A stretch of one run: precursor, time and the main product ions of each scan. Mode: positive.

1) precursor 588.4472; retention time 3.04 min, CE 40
88.1128 | 100.0
98.0181 | 6.6
102.1286 | 12.2
301.7971 | 25.3

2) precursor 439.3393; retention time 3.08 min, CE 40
89.0606 | 3.5
102.1287 | 1.6
132.1521 | 1.4
138.8696 | 1.4
239.1499 | 1.9
301.7901 | 1.7
345.6959 | 1.4
409.7868 | 1.3
439.3402 | 100.0

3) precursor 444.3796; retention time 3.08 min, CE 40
59.0613 | 100.0

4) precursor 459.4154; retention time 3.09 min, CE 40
57.0708 | 7.6
59.0612 | 6.2
74.0973 | 100.0
301.7828 | 4.1

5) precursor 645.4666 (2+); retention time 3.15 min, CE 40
89.0604 | 100.0
95.8413 | 22.1
110.0000 | 21.1
117.1106 | 19.7
133.0865 | 82.5
137.4684 | 16.9
177.1119 | 32.9
215.7097 | 18.3
228.7455 | 16.2
255.8742 | 17.2
301.7838 | 63.4
529.4364 | 19.3

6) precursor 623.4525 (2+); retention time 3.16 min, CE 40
87.0451 | 22.4
89.0607 | 100.0
100.6753 | 17.8
106.9978 | 20.7
133.0864 | 47.3
152.2367 | 19.6
301.7990 | 32.8
319.0330 | 21.8
370.4509 | 21.3
401.6980 | 20.8
605.4019 | 43.4

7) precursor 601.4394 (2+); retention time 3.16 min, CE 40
85.6141 | 14.3
85.8482 | 14.8
87.0446 | 25.0
89.0606 | 100.0
119.7920 | 14.9
133.0859 | 74.9
155.6941 | 14.8
177.1127 | 27.5
221.1387 | 30.6
236.6179 | 18.3
301.7658 | 16.3
301.8005 | 62.1
313.3098 | 17.2
440.4037 | 15.2
873.3376 | 15.6

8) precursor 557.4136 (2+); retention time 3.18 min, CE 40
87.0449 | 10.5
89.0605 | 100.0
108.3996 | 9.4
133.0766 | 10.8
133.0860 | 54.5
177.1129 | 24.4
215.3227 | 11.7
221.1382 | 21.7
231.0270 | 10.6
297.4018 | 11.9
300.6816 | 10.1
301.8048 | 38.5
966.2912 | 11.2

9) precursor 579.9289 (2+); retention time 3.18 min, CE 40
86.0974 | 37.0
89.0605 | 32.5
100.1213 | 6.1
104.1077 | 55.3
105.1111 | 12.6
105.5916 | 6.1
125.0004 | 23.7
133.0866 | 16.2
164.9211 | 18.1
177.1140 | 7.3
184.0735 | 100.0
185.0769 | 21.1
186.5130 | 5.6
191.3003 | 5.6
236.9378 | 6.9
269.4665 | 6.4
349.6827 | 5.7
561.4101 | 8.9
841.9725 | 7.9
947.4960 | 8.9
1054.2598 | 7.5
1124.9810 | 7.5

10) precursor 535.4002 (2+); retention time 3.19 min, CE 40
85.1019 | 23.6
87.0452 | 13.4
89.0605 | 100.0
133.0862 | 61.3
158.1473 | 12.5
177.1125 | 20.0
301.7769 | 16.2
301.8073 | 16.6
313.2614 | 10.0
782.0136 | 11.5
909.3156 | 12.3

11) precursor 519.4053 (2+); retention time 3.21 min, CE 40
81.1925 | 32.2
81.4931 | 29.5
82.0005 | 29.9
102.5775 | 28.8
115.1125 | 62.5
117.0920 | 75.0
173.1543 | 100.0
175.1330 | 50.4
242.5810 | 32.0
301.7867 | 92.1
344.5455 | 30.2
474.3136 | 41.3

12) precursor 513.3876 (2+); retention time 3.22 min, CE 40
71.0864 | 30.1
73.7080 | 12.3
86.5944 | 13.6
87.0455 | 17.2
89.0604 | 100.0
113.9499 | 13.5
133.0869 | 48.1
142.9392 | 15.5
177.1125 | 28.3
183.1040 | 12.2
222.9495 | 13.9
235.2894 | 13.4
301.7726 | 44.1
301.8148 | 32.3
328.2067 | 24.0

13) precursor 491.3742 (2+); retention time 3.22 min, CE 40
71.0865 | 26.5
73.0295 | 22.4
80.6625 | 11.5
89.0605 | 100.0
122.3655 | 11.0
133.0865 | 50.5
177.1132 | 23.0
287.3604 | 13.1
301.7796 | 26.0
806.1359 | 14.4

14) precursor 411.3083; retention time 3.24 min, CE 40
55.4776 | 3.9
60.1333 | 3.8
72.5924 | 3.9
74.7411 | 5.2
103.6338 | 4.4
169.7048 | 4.2
301.7916 | 13.6
411.3085 | 100.0

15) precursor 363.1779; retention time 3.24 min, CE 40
51.0316 | 2.7
57.0707 | 5.6
80.9482 | 3.0
89.0602 | 5.0
90.9778 | 3.3
149.0241 | 4.1
195.1168 | 2.5
202.2113 | 2.5
251.0457 | 3.1
268.0592 | 2.9
301.7732 | 4.5
301.8134 | 6.7
363.1777 | 100.0

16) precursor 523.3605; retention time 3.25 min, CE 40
59.0611 | 4.5
116.8400 | 4.7
184.0734 | 11.3
211.0951 | 5.0
301.7828 | 8.9
505.9451 | 5.7
523.3617 | 100.0

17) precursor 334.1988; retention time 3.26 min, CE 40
78.0397 | 2.8
301.7768 | 4.0
301.8088 | 4.6
334.1994 | 100.0

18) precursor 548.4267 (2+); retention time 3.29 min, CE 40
92.7351 | 24.2
115.1124 | 53.5
116.2562 | 25.5
117.0917 | 77.2
136.8746 | 28.7
173.1537 | 100.0
173.8834 | 25.5
175.1338 | 36.8
226.0655 | 26.3
233.1755 | 37.3
309.0169 | 29.1
373.0384 | 27.2

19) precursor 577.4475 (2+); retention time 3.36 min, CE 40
88.1130 | 100.0
102.1288 | 68.3
107.4531 | 23.2
114.0641 | 23.0
115.1125 | 33.0
117.0918 | 36.2
133.7733 | 21.5
173.1542 | 45.3
233.1765 | 26.6
301.7694 | 36.8
301.8093 | 55.3
743.9979 | 23.0

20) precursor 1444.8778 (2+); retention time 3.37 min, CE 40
199.1449 | 8.3
199.1809 | 25.5
213.1598 | 6.9
225.1603 | 13.9
227.1761 | 12.8
228.1354 | 5.4
239.1763 | 5.4
256.1665 | 12.8
260.1416 | 4.9
267.2450 | 8.9
270.1810 | 28.1
272.1746 | 4.4
281.2202 | 4.1
284.1964 | 7.6
327.2018 | 7.7
352.2596 | 4.9
355.2750 | 6.0
369.2511 | 6.8
383.2672 | 16.4
472.0317 | 4.7
496.3520 | 5.7
539.3560 | 6.5
710.7792 | 4.8
751.5137 | 5.4
1373.7290 | 8.0
1444.8700 | 100.0

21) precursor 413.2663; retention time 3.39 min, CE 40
58.0661 | 11.8
62.9546 | 9.1
116.9353 | 11.5
118.0203 | 11.5
127.0574 | 13.4
198.8316 | 10.8
301.8018 | 33.3
413.2650 | 100.0

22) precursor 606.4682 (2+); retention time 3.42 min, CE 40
97.9778 | 25.6
106.8918 | 26.0
107.8251 | 31.4
114.0326 | 26.1
115.1119 | 24.1
117.0916 | 48.7
117.4113 | 23.2
124.9386 | 30.6
135.0794 | 25.9
159.7846 | 28.5
167.9816 | 30.0
184.0738 | 28.8
301.7765 | 52.2
301.8117 | 47.0
455.9856 | 30.4
538.3246 | 100.0
540.8685 | 38.0
768.1197 | 28.6

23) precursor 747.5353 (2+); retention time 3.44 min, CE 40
106.7482 | 5.2
125.0004 | 9.3
133.0867 | 16.1
159.6218 | 5.0
177.1115 | 10.0
184.0735 | 100.0
185.0768 | 16.0
234.7970 | 4.6
301.8121 | 9.5
404.3316 | 5.3
447.3279 | 4.9
476.0387 | 5.3

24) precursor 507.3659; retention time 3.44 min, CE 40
254.2464 | 7.8
301.7819 | 9.7
331.0941 | 7.8
507.3665 | 100.0

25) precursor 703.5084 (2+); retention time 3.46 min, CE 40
98.7327 | 14.0
133.0860 | 100.0
177.1122 | 38.7
183.8690 | 17.3
184.0741 | 33.9
221.1398 | 28.4
239.1682 | 20.6
246.5300 | 16.3
262.1388 | 17.4
301.7704 | 39.5
301.8125 | 52.8
324.5749 | 17.9
406.4012 | 26.9
412.1178 | 18.2
445.3697 | 17.5

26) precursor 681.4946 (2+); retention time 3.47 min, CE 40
117.3869 | 13.4
133.0860 | 100.0
161.1174 | 12.7
166.0874 | 12.9
171.0385 | 12.9
177.1129 | 45.1
189.7137 | 13.2
216.7136 | 13.4
271.0953 | 13.6
301.7880 | 18.8
341.3431 | 17.7
465.5351 | 13.0
525.7068 | 14.9
627.3255 | 12.9
628.2806 | 14.8
1245.1471 | 14.7

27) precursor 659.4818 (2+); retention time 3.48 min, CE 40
92.5084 | 10.8
117.0917 | 18.8
121.3012 | 12.2
133.0859 | 100.0
177.1123 | 54.8
199.1256 | 27.5
221.1394 | 46.8
301.7997 | 32.2
341.3415 | 16.5
395.0183 | 12.5
607.2413 | 13.6

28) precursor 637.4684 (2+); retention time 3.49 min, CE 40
89.0604 | 100.0
113.8014 | 11.6
133.0865 | 63.7
177.1123 | 24.5
209.8344 | 13.9
221.1392 | 28.6
224.2896 | 11.6
301.8007 | 42.4
329.1575 | 13.4
547.2520 | 13.1
644.7329 | 13.6

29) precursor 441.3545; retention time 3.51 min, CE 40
301.7903 | 2.7
325.3373 | 1.3
394.0840 | 1.3
441.3556 | 100.0

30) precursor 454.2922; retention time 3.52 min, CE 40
301.1416 | 5.6
413.2668 | 100.0

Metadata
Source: Homo sapiens
Mass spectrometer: Thermo Q Exactive HF hybrid Orbitrap
Sample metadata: material: A549 cells; time: 4 days; strain: A549; treatment: mock infection (DMEM only)
Study: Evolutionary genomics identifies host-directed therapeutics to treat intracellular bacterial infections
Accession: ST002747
